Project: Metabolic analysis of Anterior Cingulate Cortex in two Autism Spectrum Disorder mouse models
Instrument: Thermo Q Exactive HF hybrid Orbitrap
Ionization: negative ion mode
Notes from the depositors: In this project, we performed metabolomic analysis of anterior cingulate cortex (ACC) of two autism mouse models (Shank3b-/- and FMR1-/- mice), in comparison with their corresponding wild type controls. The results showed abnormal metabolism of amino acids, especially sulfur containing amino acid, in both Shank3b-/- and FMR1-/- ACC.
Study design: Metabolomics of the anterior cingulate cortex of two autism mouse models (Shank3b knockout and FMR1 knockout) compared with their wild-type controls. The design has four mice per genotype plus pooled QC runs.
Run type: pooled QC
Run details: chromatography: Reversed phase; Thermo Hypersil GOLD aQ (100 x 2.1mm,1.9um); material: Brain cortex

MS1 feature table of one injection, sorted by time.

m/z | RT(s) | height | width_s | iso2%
629.4285 | 876 | 1.6e5 | 4 | -
802.5633 | 876 | 9.3e4 | 15 | -
752.4383 | 876 | 5.3e4 | 4 | -
946.4414 | 876 | 5.2e4 | 7 | -
717.3365 | 876 | 5.2e4 | 7 | -
938.5262 | 876 | 4.9e4 | 5 | -
832.6113 | 876 | 4.7e4 | 17 | -
764.5235 | 877 | 1.9e5 | 14 | -
605.4273 | 877 | 1.9e5 | 13 | -
691.3374 | 877 | 1.6e5 | 19 | -
938.9884 | 877 | 1.5e5 | 31 | -
852.5799 | 877 | 1.4e5 | 10 | -
644.3587 | 877 | 8.5e4 | 4 | -
778.5746 | 877 | 8.0e4 | 22 | -
828.3752 | 877 | 7.3e4 | 5 | -
561.4202 | 877 | 7.2e4 | 16 | -
510.1340 | 877 | 7.1e4 | 15 | -
615.4072 | 877 | 6.5e4 | 4 | -
557.2890 | 878 | 2.1e5 | 6 | -
687.3389 | 878 | 2.0e5 | 4 | -
870.5676 | 878 | 1.8e5 | 6 | -
603.4417 | 878 | 1.8e5 | 4 | -
769.3794 | 878 | 1.5e5 | 9 | -
816.5297 | 878 | 1.5e5 | 4 | -
608.3586 | 878 | 1.0e5 | 5 | -
591.4121 | 878 | 1.0e5 | 9 | -
858.5347 | 878 | 8.5e4 | 5 | -
511.2209 | 878 | 7.8e4 | 17 | -
775.5399 | 878 | 7.2e4 | 12 | -
632.3589 | 878 | 6.7e4 | 10 | -
777.3432 | 878 | 6.3e4 | 11 | -
660.4182 | 878 | 5.9e4 | 8 | -
762.3328 | 878 | 5.0e4 | 8 | -
965.5916 | 878 | 2.4e5 | 6 | -
846.5684 | 878 | 2.3e5 | 6 | -
709.4045 | 878 | 2.2e5 | 11 | -
919.6556 | 878 | 1.9e5 | 4 | -
757.3817 | 878 | 1.8e5 | 9 | -
765.3750 | 878 | 1.7e5 | 4 | -
661.3983 | 878 | 1.6e5 | 5 | -
659.4712 | 878 | 1.5e5 | 5 | -
776.5575 | 878 | 1.1e5 | 15 | -
912.5033 | 878 | 9.8e4 | 4 | -
711.4008 | 878 | 8.6e4 | 8 | -
809.5192 | 878 | 7.2e4 | 16 | -
642.3999 | 878 | 6.6e4 | 11 | -
971.5831 | 878 | 6.5e4 | 9 | -
592.3272 | 878 | 5.6e4 | 9 | -
675.4327 | 878 | 5.6e4 | 10 | -
722.4215 | 879 | 2.6e5 | 9 | -
650.3718 | 879 | 2.3e5 | 6 | -
921.5159 | 879 | 2.2e5 | 4 | -
621.3064 | 879 | 2.1e5 | 5 | -
733.4538 | 879 | 1.7e5 | 6 | -
615.4647 | 879 | 1.6e5 | 4 | -
748.3713 | 879 | 1.5e5 | 5 | -
767.4250 | 879 | 1.4e5 | 7 | -
755.4433 | 879 | 1.3e5 | 4 | -
768.4280 | 879 | 1.2e5 | 5 | -
566.3105 | 879 | 1.0e5 | 4 | -
720.4382 | 879 | 9.2e4 | 5 | -
751.3680 | 879 | 9.1e4 | 4 | -
732.4558 | 879 | 8.9e4 | 4 | -
844.5009 | 879 | 7.7e4 | 38 | -
500.2179 | 879 | 5.7e4 | 6 | -
680.3791 | 879 | 5.5e4 | 11 | -
765.4412 | 880 | 2.6e5 | 4 | -
505.2576 | 880 | 2.6e5 | 5 | -
504.2611 | 880 | 2.5e5 | 5 | -
721.4331 | 880 | 2.5e5 | 5 | -
759.3990 | 880 | 2.1e5 | 6 | -
808.3319 | 880 | 1.7e5 | 6 | -
848.5106 | 880 | 1.5e5 | 25 | -
504.1412 | 880 | 1.2e5 | 7 | -
503.2643 | 880 | 1.2e5 | 7 | -
539.2313 | 880 | 1.1e5 | 11 | -
737.4013 | 880 | 9.2e4 | 7 | -
783.3315 | 880 | 7.7e4 | 9 | -
770.4258 | 880 | 6.8e4 | 7 | -
827.4103 | 881 | 2.6e5 | 6 | -
714.3975 | 881 | 2.6e5 | 4 | -
769.3167 | 881 | 2.1e5 | 7 | 53
715.3988 | 881 | 2.1e5 | 4 | -
826.4129 | 881 | 2.1e5 | 7 | -
797.4180 | 881 | 2.0e5 | 8 | -
752.4096 | 881 | 2.0e5 | 7 | -
938.6136 | 881 | 1.7e5 | 7 | -
795.3130 | 881 | 1.7e5 | 5 | -
710.4030 | 881 | 1.6e5 | 8 | -
552.2049 | 881 | 1.4e5 | 4 | -
796.4207 | 881 | 1.3e5 | 8 | -
697.3833 | 881 | 1.3e5 | 5 | -
781.4075 | 881 | 1.2e5 | 5 | -
758.4027 | 881 | 1.2e5 | 4 | -
520.2281 | 881 | 1.2e5 | 6 | -
734.4259 | 881 | 1.2e5 | 14 | -
751.4188 | 881 | 9.9e4 | 7 | -
801.4102 | 881 | 9.9e4 | 5 | -
624.3526 | 881 | 9.4e4 | 10 | -
1009.6043 | 881 | 7.9e4 | 7 | -
718.3945 | 881 | 6.3e4 | 12 | -
546.2852 | 882 | 2.9e5 | 7 | -
565.2320 | 882 | 2.5e5 | 7 | -
905.5670 | 882 | 2.5e5 | 4 | -
549.1453 | 882 | 2.2e5 | 40 | -
798.4190 | 882 | 1.9e5 | 7 | -
568.3249 | 882 | 1.8e5 | 10 | -
825.4119 | 882 | 1.6e5 | 7 | -
673.4329 | 882 | 1.4e5 | 4 | -
940.6299 | 882 | 1.3e5 | 4 | -
519.1537 | 882 | 1.3e5 | 8 | -
647.4144 | 882 | 1.3e5 | 6 | -
743.3730 | 882 | 1.3e5 | 7 | -
665.4235 | 882 | 1.3e5 | 8 | -
841.4268 | 882 | 1.2e5 | 7 | -
842.4811 | 882 | 1.1e5 | 29 | -
512.2363 | 882 | 1.1e5 | 11 | -
564.2344 | 882 | 8.3e4 | 10 | -
823.3450 | 882 | 7.8e4 | 5 | -
710.4581 | 882 | 7.6e4 | 6 | -
717.4258 | 883 | 2.7e5 | 6 | 29
986.5937 | 883 | 2.6e5 | 4 | -
682.4603 | 883 | 2.4e5 | 6 | -
652.3836 | 883 | 2.4e5 | 7 | -
702.5701 | 883 | 2.4e5 | 4 | -
533.2892 | 883 | 1.9e5 | 7 | -
548.1484 | 883 | 1.7e5 | 6 | -
535.2405 | 883 | 1.5e5 | 7 | -
580.2446 | 883 | 1.5e5 | 8 | -
711.4596 | 883 | 1.4e5 | 7 | -
840.4705 | 883 | 1.2e5 | 22 | -
513.2336 | 883 | 1.1e5 | 5 | -
759.3356 | 883 | 9.6e4 | 21 | -
706.3955 | 883 | 8.5e4 | 16 | -
506.2451 | 883 | 8.4e4 | 11 | -
563.1616 | 883 | 7.7e4 | 5 | -
579.2475 | 883 | 7.4e4 | 10 | -
1001.6656 | 883 | 5.9e4 | 4 | -
731.4426 | 884 | 2.3e5 | 5 | -
984.6584 | 884 | 1.6e5 | 4 | -
989.5914 | 884 | 1.5e5 | 5 | -
789.4674 | 884 | 1.3e5 | 4 | -
872.5818 | 884 | 9.6e4 | 9 | -
591.4640 | 885 | 2.1e5 | 8 | -
701.4141 | 885 | 1.8e5 | 4 | -
531.1770 | 885 | 9.3e4 | 29 | -
628.3615 | 885 | 8.8e4 | 5 | -
880.5706 | 886 | 2.4e5 | 4 | -
582.3423 | 886 | 1.8e5 | 7 | -
720.4111 | 886 | 1.4e5 | 10 | -
735.4608 | 886 | 9.5e4 | 4 | -
564.3316 | 886 | 7.7e4 | 5 | -
567.4638 | 887 | 2.4e5 | 4 | -
585.2074 | 887 | 1.8e5 | 4 | -
794.5933 | 887 | 1.5e5 | 4 | -
697.3584 | 887 | 1.4e5 | 5 | -
816.5301 | 887 | 1.4e5 | 4 | -
557.3221 | 887 | 1.3e5 | 4 | -
802.4527 | 887 | 9.2e4 | 7 | -
878.5582 | 887 | 7.4e4 | 4 | -
612.2621 | 887 | 7.3e4 | 5 | -
843.4867 | 887 | 6.9e4 | 8 | -
604.3298 | 888 | 2.2e5 | 6 | -
918.5855 | 888 | 1.9e5 | 4 | -
671.2862 | 888 | 1.8e5 | 5 | -
830.5435 | 888 | 1.7e5 | 6 | -
592.3627 | 888 | 1.6e5 | 8 | -
719.5442 | 888 | 1.1e5 | 19 | -
670.2897 | 888 | 9.8e4 | 4 | -
820.5146 | 888 | 7.6e4 | 11 | -
591.4104 | 888 | 7.1e4 | 12 | -
760.4428 | 888 | 6.7e4 | 11 | -
931.5838 | 888 | 6.1e4 | 6 | -
622.3354 | 888 | 6.0e4 | 9 | -
754.5774 | 889 | 2.4e5 | 15 | -
592.3274 | 889 | 2.4e5 | 6 | -
620.3584 | 889 | 2.0e5 | 13 | -
664.4209 | 889 | 2.0e5 | 4 | -
578.2216 | 889 | 1.9e5 | 5 | -
852.5801 | 889 | 1.9e5 | 5 | -
695.3425 | 889 | 1.5e5 | 6 | -
554.4262 | 889 | 1.5e5 | 5 | -
870.6271 | 889 | 1.4e5 | 11 | -
670.4577 | 889 | 1.1e5 | 5 | -
584.3575 | 889 | 1.1e5 | 5 | -
645.4569 | 889 | 1.1e5 | 8 | -
644.4597 | 889 | 9.8e4 | 10 | -
926.5450 | 889 | 9.6e4 | 5 | -
590.3137 | 889 | 9.3e4 | 5 | -
808.6683 | 889 | 7.5e4 | 8 | -
532.2582 | 889 | 7.2e4 | 8 | -
689.4645 | 889 | 6.6e4 | 8 | -
872.4564 | 889 | 6.5e4 | 9 | -
658.3740 | 889 | 6.2e4 | 10 | -
804.5766 | 889 | 6.0e4 | 8 | -
772.4434 | 889 | 5.4e4 | 5 | -
614.4686 | 889 | 5.0e4 | 9 | -
778.5618 | 890 | 2.6e5 | 8 | -
680.4146 | 890 | 2.5e5 | 7 | -
638.3324 | 890 | 2.1e5 | 6 | -
